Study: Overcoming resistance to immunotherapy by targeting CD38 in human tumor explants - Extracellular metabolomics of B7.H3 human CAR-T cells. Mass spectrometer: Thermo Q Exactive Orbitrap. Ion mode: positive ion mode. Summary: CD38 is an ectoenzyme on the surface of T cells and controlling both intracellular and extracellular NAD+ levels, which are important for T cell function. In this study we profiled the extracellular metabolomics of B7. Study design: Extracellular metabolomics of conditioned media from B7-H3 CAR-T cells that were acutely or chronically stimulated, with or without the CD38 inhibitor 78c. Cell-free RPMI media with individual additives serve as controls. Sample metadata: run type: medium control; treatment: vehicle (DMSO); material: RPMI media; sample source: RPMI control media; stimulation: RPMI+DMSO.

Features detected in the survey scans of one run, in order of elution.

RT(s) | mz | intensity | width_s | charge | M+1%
250 | 327.119 | 3.6e5 | 16 | - | -
251 | 112.039 | 2.3e6 | 13 | - | -
251 | 258.109 | 1.8e6 | 16 | - | -
251 | 162.076 | 1.7e6 | 31 | - | -
251 | 132.102 | 1.6e6 | 48 | - | -
251 | 226.119 | 1.3e6 | 29 | - | -
251 | 257.128 | 7.4e5 | 39 | - | -
251 | 147.088 | 7.2e5 | 8 | - | -
253 | 481.212 | 2.3e6 | 36 | - | -
253 | 120.066 | 1.7e6 | 32 | - | -
253 | 227.103 | 1.4e6 | 38 | - | -
253 | 100.076 | 8.7e5 | 37 | - | -
254 | 532.197 | 1.0e6 | 18 | 1 | 27
254 | 307.026 | 4.2e5 | 13 | - | -
254 | 245.150 | 3.7e5 | 38 | - | -
255 | 445.126 | 1.2e6 | 13 | - | -
255 | 490.176 | 8.8e5 | 43 | - | -
255 | 217.104 | 7.5e5 | 16 | - | -
255 | 206.083 | 6.6e5 | 30 | - | -
255 | 490.121 | 5.1e5 | 10 | - | -
255 | 301.075 | 4.9e5 | 14 | - | -
255 | 203.053 | 4.4e5 | 9 | - | -
255 | 484.212 | 4.4e5 | 20 | - | -
256 | 130.050 | 2.2e6 | 15 | - | -
256 | 302.071 | 1.7e6 | 13 | 1 | 12
256 | 284.061 | 1.2e6 | 27 | - | -
256 | 85.076 | 1.0e6 | 6 | - | -
256 | 386.146 | 9.4e5 | 12 | 1 | 27
256 | 368.136 | 8.8e5 | 14 | - | -
256 | 180.094 | 6.3e5 | 29 | - | -
256 | 181.084 | 4.6e5 | 24 | - | -
256 | 367.139 | 3.8e5 | 15 | - | -
257 | 222.088 | 1.1e6 | 29 | - | -
257 | 314.092 | 6.5e5 | 22 | - | -
257 | 160.097 | 5.1e5 | 35 | - | -
257 | 271.113 | 3.9e5 | 17 | - | -
258 | 392.076 | 7.6e5 | 22 | - | -
258 | 331.130 | 4.0e5 | 9 | - | -
260 | 204.087 | 1.6e6 | 20 | - | -
260 | 137.082 | 9.1e5 | 8 | - | -
